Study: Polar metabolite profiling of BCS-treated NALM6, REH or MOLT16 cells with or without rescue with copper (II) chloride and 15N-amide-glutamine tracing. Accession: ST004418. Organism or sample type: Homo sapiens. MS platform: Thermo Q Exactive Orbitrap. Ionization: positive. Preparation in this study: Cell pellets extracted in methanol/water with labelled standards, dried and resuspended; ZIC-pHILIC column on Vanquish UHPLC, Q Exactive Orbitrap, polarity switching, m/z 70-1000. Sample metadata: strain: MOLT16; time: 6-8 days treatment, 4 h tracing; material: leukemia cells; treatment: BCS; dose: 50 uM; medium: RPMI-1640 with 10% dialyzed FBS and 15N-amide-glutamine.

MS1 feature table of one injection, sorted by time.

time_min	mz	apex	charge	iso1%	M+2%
4.89	103.054	1.5e5	-	-	-
4.89	131.049	1.2e5	-	-	-
4.89	818.927	8.8e4	-	-	-
4.91	313.142	1.0e5	-	-	-
4.91	152.108	8.5e4	-	-	-
4.91	192.077	8.4e4	-	-	-
4.94	193.109	5.7e5	-	-	-
4.94	131.082	4.5e5	-	-	-
4.94	141.077	4.2e5	-	-	-
4.94	194.104	4.1e5	-	-	-
4.94	102.066	4.0e5	-	-	-
4.94	197.104	4.0e5	-	-	-
4.94	209.103	3.9e5	-	-	-
4.94	168.077	3.8e5	-	-	-
4.94	89.995	3.7e5	-	-	-
4.94	208.119	3.6e5	-	-	-
4.94	791.963	3.5e5	1	37	-
4.94	182.093	3.4e5	-	-	-
4.94	164.093	3.2e5	-	-	-
4.94	218.103	3.0e5	-	-	-
4.94	185.103	3.0e5	-	-	-
4.94	158.093	2.9e5	-	-	-
4.94	294.053	2.8e5	-	-	-
4.94	232.119	2.7e5	-	-	-
4.94	178.098	2.6e5	-	-	-
4.94	236.114	2.6e5	-	-	-
4.94	172.108	2.2e5	-	-	-
4.94	222.135	2.2e5	-	-	-
4.94	139.123	2.1e5	-	-	-
4.94	151.087	2.1e5	-	-	-
4.94	180.113	2.1e5	-	-	-
4.94	167.154	2.0e5	-	-	-
4.94	248.114	2.0e5	-	-	-
4.94	250.129	2.0e5	-	-	-
4.94	234.135	2.0e5	-	-	-
4.94	171.088	1.9e5	-	-	-
4.94	233.114	1.8e5	-	-	-
4.94	245.114	1.8e5	-	-	-
4.94	194.093	1.7e5	-	-	-
4.94	252.108	1.7e5	-	-	-
4.94	244.119	1.6e5	-	-	-
4.94	235.119	1.6e5	-	-	-
4.94	187.098	1.5e5	-	-	-
4.94	229.119	1.5e5	-	-	-
4.94	216.087	1.5e5	-	-	-
4.94	135.055	1.5e5	-	-	-
4.94	219.124	1.5e5	-	-	-
4.94	203.104	1.5e5	-	-	-
4.94	212.103	1.5e5	-	-	-
4.94	247.130	1.4e5	-	-	-
4.94	190.098	1.4e5	-	-	-
4.94	183.077	1.4e5	-	-	-
4.94	146.093	1.3e5	-	-	-
4.94	132.077	1.2e5	-	-	-
4.94	321.064	1.2e5	-	-	-
4.94	138.086	1.1e5	-	-	-
4.94	161.092	1.1e5	-	-	-
4.94	308.069	1.1e5	-	-	-
4.94	114.055	9.5e4	-	-	-
4.94	171.124	9.3e4	-	-	-
4.94	337.059	9.0e4	-	-	-
4.94	164.101	8.8e4	-	-	-
4.94	562.056	8.8e4	-	-	-
4.94	126.055	8.5e4	-	-	-
4.96	172.072	1.4e5	-	-	-
4.96	243.060	1.2e5	-	-	-
4.96	155.045	1.0e5	-	-	-
4.96	103.039	9.8e4	-	-	-
4.96	159.077	8.8e4	-	-	-
4.96	128.034	7.9e4	-	-	-
4.96	100.076	6.3e4	-	-	-
4.98	362.973	1.1e5	-	-	-
4.98	395.969	9.2e4	-	-	-
4.98	199.984	6.7e4	-	-	-
5.01	377.983	1.2e5	-	-	-
5.01	149.064	1.2e5	-	-	-
5.03	810.035	2.0e5	-	-	-
5.03	414.050	1.7e5	-	-	-
5.03	220.082	9.0e4	-	-	-
5.06	182.045	1.6e5	-	-	-
5.06	612.996	1.4e5	-	-	-
5.06	413.783	9.7e4	-	-	-
5.06	245.193	7.4e4	-	-	-
5.08	157.061	3.2e5	-	-	-
5.08	186.076	2.6e5	-	-	-
5.11	398.009	1.1e5	-	-	-
5.11	138.055	8.4e4	-	-	-
5.13	127.087	4.4e5	-	-	-
5.13	102.066	4.1e5	-	-	-
5.13	810.005	2.3e5	-	-	-
5.13	479.032	2.0e5	-	-	-
5.13	108.056	1.5e5	-	-	-
5.13	114.103	1.4e5	-	-	-
5.13	453.017	1.3e5	-	-	-
5.13	467.032	1.3e5	-	-	-
5.13	113.090	1.0e5	-	-	-
5.13	189.087	9.6e4	-	-	-
5.13	206.140	9.1e4	-	-	-
5.13	216.124	9.0e4	-	-	-
5.13	352.320	8.9e4	-	-	-
5.13	111.080	8.4e4	-	-	-
5.13	170.118	8.1e4	-	-	-
5.15	202.071	5.8e5	-	-	-
5.15	544.034	2.5e5	-	-	-
5.15	214.071	1.9e5	-	-	-
5.15	455.032	1.6e5	-	-	-
5.15	90.547	1.0e5	-	-	-
5.15	248.076	6.0e4	-	-	-
5.15	414.066	5.9e4	-	-	-
5.18	520.059	1.3e5	-	-	-
5.18	452.021	1.3e5	-	-	-
5.18	381.990	8.0e4	-	-	-
5.20	119.082	5.6e5	-	-	-
5.20	124.083	3.7e5	-	-	-
5.20	124.082	3.5e5	-	-	-
5.20	418.008	2.5e5	-	-	-
5.20	409.015	1.2e5	-	-	-
5.20	76.039	1.2e5	-	-	-
5.20	155.129	1.1e5	-	-	-
5.20	210.099	8.3e4	-	-	-
5.20	334.059	7.1e4	-	-	-
5.20	382.015	6.5e4	-	-	-
5.23	232.081	3.1e5	-	-	-
5.23	352.017	1.1e5	-	-	-
5.23	209.056	9.9e4	-	-	-
5.25	136.087	7.1e5	-	-	-
5.25	869.938	1.6e5	-	-	-
5.25	171.088	1.3e5	-	-	-
5.25	435.938	1.1e5	-	-	-
5.25	207.088	9.1e4	-	-	-
5.25	242.175	8.6e4	-	-	-
5.25	200.002	8.3e4	-	-	-
5.25	138.086	8.1e4	-	-	-
5.25	245.114	7.8e4	-	-	-
5.25	426.005	7.2e4	-	-	-
5.27	111.055	4.2e5	-	-	-
5.27	129.066	3.6e5	-	-	-
5.27	282.053	2.0e5	-	-	-
5.27	206.067	1.1e5	-	-	-
5.27	413.785	1.1e5	-	-	-
5.27	492.985	6.9e4	-	-	-
5.30	241.064	4.7e5	-	-	-
5.30	298.048	1.1e5	-	-	-
5.30	560.045	8.5e4	-	-	-
5.32	243.060	8.6e4	-	-	-
5.35	205.086	8.8e4	-	-	-
5.35	139.123	7.1e4	-	-	-
5.37	535.092	1.7e5	-	-	-
5.37	529.078	1.6e5	-	-	-
5.37	395.993	1.5e5	-	-	-
5.37	173.129	1.2e5	-	-	-
5.37	778.966	1.0e5	-	-	-
5.37	224.114	1.0e5	-	-	-
5.37	321.064	9.4e4	-	-	-
5.37	96.044	6.9e4	-	-	-
5.40	242.031	1.9e5	-	-	-
5.40	414.231	1.2e5	-	-	-
5.42	320.998	5.7e4	-	-	-
5.44	528.075	4.5e5	-	-	-
5.44	417.996	2.5e5	-	-	-
5.44	184.007	2.5e5	-	-	-
5.44	396.978	2.2e5	-	-	-
5.44	380.983	1.6e5	-	-	-
5.44	152.034	8.8e4	-	-	-
5.44	260.076	7.5e4	-	-	-
5.44	130.086	6.5e4	-	-	-
5.44	818.927	6.3e4	-	-	-
5.44	133.101	6.2e4	-	-	-
5.44	83.085	5.8e4	-	-	-
5.44	350.001	5.7e4	-	-	-
5.47	90.108	4.5e5	-	-	-
5.47	103.500	2.5e5	-	-	-
5.47	211.071	2.2e5	-	-	-
5.47	132.097	1.5e5	-	-	-
5.47	90.219	1.4e5	-	-	-
5.47	172.142	1.1e5	-	-	-
5.47	350.985	1.1e5	-	-	-
5.47	90.547	9.2e4	-	-	-
5.47	536.167	6.4e4	-	-	-
5.47	202.494	6.2e4	-	-	-
5.47	545.037	5.7e4	-	-	-
5.49	130.159	6.6e5	-	-	-
5.49	247.092	1.6e5	-	-	-
5.49	90.220	1.1e5	-	-	-
5.52	414.058	1.1e5	-	-	-
5.52	229.081	8.1e4	-	-	-
5.52	156.066	8.1e4	-	-	-
5.54	267.042	2.0e5	-	-	-
5.54	413.021	1.2e5	-	-	-
5.54	216.124	1.1e5	-	-	-
5.54	221.103	9.4e4	-	-	-
5.54	100.051	9.2e4	-	-	-
5.54	151.062	6.8e4	-	-	-
5.56	189.087	6.6e4	-	-	-
5.59	124.082	3.9e5	-	-	-
5.59	124.091	3.4e5	-	-	-
5.59	124.093	1.6e5	-	-	-
5.61	276.070	7.8e4	-	-	-
5.61	144.081	6.8e4	-	-	-
5.61	165.066	5.5e4	-	-	-
5.64	204.123	8.1e5	-	-	-
5.64	195.077	5.8e5	-	-	-
5.64	225.069	3.2e5	-	-	-
5.64	398.975	2.9e5	-	-	-
5.64	271.037	2.5e5	-	-	-
5.64	108.044	2.1e5	-	-	-
5.64	424.026	1.7e5	-	-	-
5.64	348.993	1.5e5	-	-	-
5.64	366.984	1.0e5	-	-	-
5.64	243.023	1.0e5	-	-	-
5.64	215.066	1.0e5	-	-	-
5.64	262.091	8.4e4	-	-	-
5.66	177.066	1.0e5	-	-	-
5.66	403.004	8.2e4	-	-	-
5.66	353.005	6.4e4	-	-	-
5.68	125.084	7.8e5	-	-	-
5.68	158.045	5.6e5	-	-	-
5.68	353.115	4.7e5	1	29	-
5.68	146.981	3.1e5	-	-	-
5.68	438.059	1.7e5	-	-	-
5.68	286.091	8.9e4	-	-	-
5.68	213.087	7.8e4	-	-	-
5.68	129.056	7.3e4	-	-	-
5.68	140.107	6.9e4	-	-	-
5.71	217.097	1.3e5	-	-	-
5.71	431.092	1.0e5	-	-	-
5.71	199.984	1.0e5	-	-	-
5.71	72.068	8.9e4	-	-	-
5.71	320.998	7.6e4	-	-	-
5.73	301.047	4.9e5	-	-	-
5.73	204.087	2.8e5	-	-	-
5.73	132.098	2.0e5	-	-	-
5.73	312.114	1.0e5	-	-	-
5.73	526.023	9.5e4	-	-	-
5.73	230.066	9.3e4	-	-	-
5.73	304.065	8.5e4	-	-	-
5.73	520.059	8.0e4	-	-	-
5.76	136.051	9.5e4	-	-	-
5.76	194.118	6.2e4	-	-	-
5.78	142.098	5.2e5	-	-	-
5.78	155.093	4.7e5	-	-	-
5.78	190.109	4.4e5	-	-	-
5.78	167.129	3.3e5	-	-	-
5.78	316.040	3.2e5	-	-	-
5.78	226.017	2.5e5	-	-	-
5.78	140.118	2.4e5	-	-	-
5.78	177.114	2.2e5	-	-	-
5.78	86.084	2.2e5	-	-	-
5.78	206.140	1.9e5	-	-	-
5.78	76.039	1.8e5	-	-	-
5.78	148.087	1.6e5	-	-	-
5.78	307.048	1.4e5	-	-	-
5.78	179.129	1.3e5	-	-	-
5.78	229.119	1.2e5	-	-	-
5.78	156.113	1.0e5	-	-	-
5.78	164.101	1.0e5	-	-	-
5.78	298.084	9.9e4	-	-	-
5.78	492.985	9.3e4	-	-	-
5.78	295.048	9.1e4	-	-	-
5.78	409.015	8.3e4	-	-	-
5.78	215.103	7.7e4	-	-	-
5.78	245.193	7.5e4	-	-	-
5.78	298.048	7.5e4	-	-	-
5.78	125.107	7.4e4	-	-	-
5.78	168.066	7.3e4	-	-	-
5.81	136.087	8.2e5	1	9	14
5.81	178.109	7.9e5	-	-	-
5.81	149.082	6.9e5	-	-	-
5.81	482.051	5.8e5	-	-	-
5.81	192.125	5.7e5	-	-	-
5.81	367.004	5.0e5	1	16	-
5.81	115.087	4.9e5	-	-	-
5.81	176.093	4.4e5	-	-	-
5.81	130.098	4.4e5	-	-	-
5.81	87.055	3.6e5	-	-	-
5.81	169.109	3.3e5	-	-	-
5.81	99.092	3.3e5	-	-	-
5.81	161.082	3.2e5	-	-	-
5.81	150.103	2.9e5	-	-	-
5.81	164.093	2.7e5	-	-	-
5.81	194.140	2.7e5	-	-	-
5.81	135.067	2.5e5	-	-	-
5.81	183.088	2.4e5	-	-	-
5.81	117.066	2.3e5	-	-	-
5.81	270.090	2.3e5	-	-	-
5.81	158.093	2.2e5	-	-	-
5.81	196.120	2.2e5	-	-	-
5.81	109.076	2.1e5	-	-	-
5.81	208.119	2.1e5	-	-	-
5.81	134.071	2.1e5	-	-	-
5.81	127.098	2.0e5	-	-	-
5.81	180.125	1.9e5	-	-	-
5.81	217.119	1.9e5	-	-	-
5.81	183.124	1.7e5	-	-	-
5.81	430.000	1.6e5	-	-	-
5.81	189.114	1.5e5	-	-	-
5.81	231.135	1.4e5	-	-	-
5.81	270.054	1.3e5	-	-	-
5.81	219.135	1.2e5	-	-	-
5.81	169.072	1.2e5	-	-	-
5.81	266.022	1.1e5	-	-	-
5.81	506.043	1.1e5	-	-	-
5.81	210.099	9.2e4	-	-	-
5.81	367.117	8.0e4	-	-	-
5.81	96.044	7.9e4	-	-	-
5.81	100.076	7.7e4	-	-	-
5.81	167.034	6.4e4	-	-	-
5.83	245.065	8.1e5	1	13	-
5.83	351.009	6.9e5	-	-	-
5.83	227.048	3.6e5	-	-	-
5.83	382.999	1.8e5	-	-	-
5.83	326.090	1.3e5	-	-	-
5.83	283.037	1.2e5	-	-	-
5.83	219.057	1.1e5	-	-	-
5.83	567.062	1.1e5	-	-	-
5.83	96.056	1.1e5	-	-	-
5.83	266.059	1.0e5	-	-	-
5.83	304.050	9.8e4	-	-	-
5.83	310.110	9.5e4	-	-	-
5.83	778.966	9.1e4	-	-	-
5.83	150.001	8.3e4	-	-	-
5.83	406.999	7.5e4	-	-	-
5.83	198.149	6.4e4	-	-	-
5.85	162.076	4.0e5	-	-	-
5.85	211.054	3.5e5	-	-	-
5.85	560.044	2.9e5	-	-	-
5.85	352.017	1.8e5	-	-	-
5.85	111.067	1.7e5	-	-	-
5.85	346.977	1.5e5	-	-	-
5.85	121.064	1.0e5	-	-	-
5.85	350.001	1.0e5	-	-	-
5.85	108.056	9.4e4	-	-	-
5.85	302.988	9.2e4	-	-	-
5.85	529.078	9.2e4	-	-	-
5.85	119.090	7.2e4	-	-	-
5.85	270.315	6.8e4	-	-	-
5.88	179.082	1.8e5	-	-	-
5.88	132.106	1.6e5	-	-	-
5.88	153.042	1.5e5	-	-	-
5.88	196.043	1.2e5	-	-	-
5.88	718.570	1.1e5	-	-	-
5.88	140.017	1.0e5	-	-	-
5.88	720.585	8.5e4	-	-	-
5.88	183.077	7.8e4	-	-	-
5.90	761.582	5.3e5	-	-	-
5.90	87.100	4.5e5	-	-	-
5.90	99.075	4.1e5	-	-	-
5.90	85.040	3.9e5	-	-	-
5.90	788.611	3.1e5	-	-	-
5.90	786.596	2.6e5	1	46	-
5.90	158.118	2.5e5	-	-	-
5.90	732.551	2.3e5	1	66	-
5.90	734.566	2.1e5	1	66	-
5.90	365.992	2.0e5	-	-	-
5.90	768.583	1.3e5	-	-	-
5.90	133.099	1.1e5	-	-	-
5.90	746.567	9.4e4	-	-	-
5.90	796.616	8.2e4	-	-	-
5.90	664.455	7.5e4	-	-	-
5.93	138.116	4.9e5	-	-	-
5.93	153.077	4.6e5	-	-	-
5.93	144.077	2.5e5	-	-	-
5.93	97.064	1.8e5	-	-	-
5.93	98.048	1.5e5	-	-	-
5.93	154.117	1.3e5	-	-	-
5.93	186.088	1.3e5	-	-	-
5.93	171.124	1.2e5	-	-	-
5.93	141.085	1.2e5	-	-	-
5.93	169.145	1.1e5	-	-	-
5.93	152.034	1.1e5	-	-	-
5.93	144.113	1.0e5	-	-	-
5.93	135.055	9.7e4	-	-	-
5.93	139.114	9.1e4	-	-	-
5.93	187.098	8.9e4	-	-	-
5.93	80.050	8.5e4	-	-	-
5.93	132.066	8.1e4	-	-	-
5.93	182.104	7.8e4	-	-	-
5.93	126.055	6.6e4	-	-	-
5.95	284.063	1.7e5	-	-	-
5.95	254.095	1.4e5	-	-	-
5.95	289.071	1.0e5	-	-	-
5.95	91.107	9.6e4	-	-	-
5.95	229.199	9.1e4	-	-	-
5.95	191.028	8.4e4	-	-	-
5.95	124.124	7.8e4	-	-	-
5.95	123.100	6.0e4	-	-	-
5.97	231.097	3.0e5	-	-	-
5.97	300.064	8.6e4	-	-	-
6.00	733.000	6.7e4	-	-	-
6.00	194.085	6.4e4	-	-	-
6.02	124.083	3.2e5	-	-	-
6.02	164.067	6.8e4	-	-	-
6.05	116.082	1.1e5	-	-	-
6.05	212.038	1.1e5	-	-	-
6.05	113.107	9.7e4	-	-	-
6.07	196.061	8.6e4	-	-	-
6.07	205.108	7.3e4	-	-	-
6.10	242.175	7.3e4	-	-	-
6.10	152.017	7.2e4	-	-	-
6.10	199.984	7.1e4	-	-	-
